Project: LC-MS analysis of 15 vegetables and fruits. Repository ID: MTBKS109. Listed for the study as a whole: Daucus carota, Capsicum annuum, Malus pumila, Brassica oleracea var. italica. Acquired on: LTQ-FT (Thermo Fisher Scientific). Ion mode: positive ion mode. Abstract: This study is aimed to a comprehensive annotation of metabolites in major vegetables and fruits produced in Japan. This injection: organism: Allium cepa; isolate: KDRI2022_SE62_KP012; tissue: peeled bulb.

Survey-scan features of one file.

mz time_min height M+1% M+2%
610.564 47.65 3.6e4 - -
632.121 47.65 3.4e4 - -
465.227 47.65 3.1e4 - -
611.950 47.65 2.7e4 - -
670.707 47.65 2.4e4 - -
464.903 47.65 2.2e4 - -
632.129 47.70 3.2e4 - -
464.861 47.70 2.6e4 - -
464.819 47.70 1.9e4 - -
465.343 47.70 1.8e4 - -
962.230 47.76 4.2e4 - -
649.904 47.76 3.4e4 - -
846.069 47.76 3.0e4 - -
465.263 47.76 2.7e4 - -
481.096 47.76 1.9e4 - -
464.757 47.76 1.4e4 - -
464.883 47.76 1.4e4 - -
459.224 47.76 1.3e4 - -
464.799 47.76 1.2e4 - -
671.963 47.83 4.3e4 - -
605.810 48.04 5.3e4 - -
1066.154 48.40 6.1e4 - -
1032.118 48.46 6.2e4 - -
1065.902 48.46 3.0e4 - -
506.201 48.52 3.2e4 - -
774.164 48.59 5.1e4 45 -
1124.126 48.59 1.9e4 - -
613.684 48.59 1.3e4 - -
670.706 48.65 1.6e4 - -
847.070 48.73 1.4e4 - -
460.072 48.87 3.8e4 - -
237.087 48.94 1.6e4 - -
615.091 49.00 4.5e4 - -
612.644 49.00 4.1e4 - -
171.076 49.06 2.2e4 - -
846.063 49.06 1.9e4 - -
1436.348 49.13 5.2e4 - -
480.365 49.13 2.9e4 - -
841.126 49.13 2.9e4 - -
610.573 49.13 1.9e4 - -
611.951 49.13 1.7e4 - -
615.791 49.19 2.6e4 - -
613.692 49.19 1.9e4 - -
967.398 49.28 2.1e4 - -
627.158 49.35 1.7e4 - -
967.417 49.42 2.3e4 - -
670.710 49.48 1.9e4 - -
774.166 49.57 3.4e4 - -
324.207 49.61 3.2e4 - -
673.220 49.65 5.8e4 - -
966.594 49.65 3.4e4 - -
927.568 49.65 1.4e4 - -
1071.825 49.65 1.2e4 - -
581.499 49.69 2.8e4 - -
254.102 49.75 3.4e4 - -
544.061 49.75 2.5e4 - -
198.185 49.75 1.9e4 - -
614.037 49.75 1.3e4 - -
613.688 49.79 1.7e4 - -
751.771 49.79 1.7e4 - -
404.152 49.85 1.7e4 - -
268.049 49.91 2.4e4 - -
665.100 49.91 2.1e4 - -
750.203 49.96 4.0e4 - -
843.094 49.96 3.9e4 - -
964.832 50.00 3.7e4 - -
671.960 50.00 3.0e4 - -
391.286 50.00 1.8e4 - -
487.108 50.00 1.5e4 - -
544.127 50.03 5.8e4 - -
1120.601 50.03 2.3e4 - -
287.221 50.03 1.0e4 - -
947.564 50.17 2.9e4 - -
1095.985 50.17 2.7e4 - -
486.139 50.17 2.5e4 - -
325.111 50.20 8.3e3 - -
544.061 50.24 2.5e4 - -
884.211 50.27 4.7e4 - -
918.558 50.31 3.7e4 - -
204.086 50.31 2.8e4 - -
610.564 50.31 2.1e4 - -
750.203 50.37 3.8e4 - -
964.821 50.37 3.1e4 - -
305.123 50.42 6.4e4 - -
846.062 50.42 1.8e4 - -
207.158 50.42 8.9e3 - -
809.249 50.48 6.2e4 31 -
673.218 50.48 5.8e4 - -
967.417 50.48 2.4e4 - -
574.083 50.57 6.5e4 - -
544.127 50.57 6.3e4 - -
397.091 50.57 3.7e4 - -
566.027 50.57 2.2e4 - -
627.118 50.57 2.0e4 - -
666.094 50.62 2.5e4 - -
674.481 50.67 3.1e4 - -
270.065 50.72 3.9e4 - -
507.983 50.87 4.4e4 - -
673.219 50.92 5.0e4 - -
614.739 50.92 4.1e4 - -
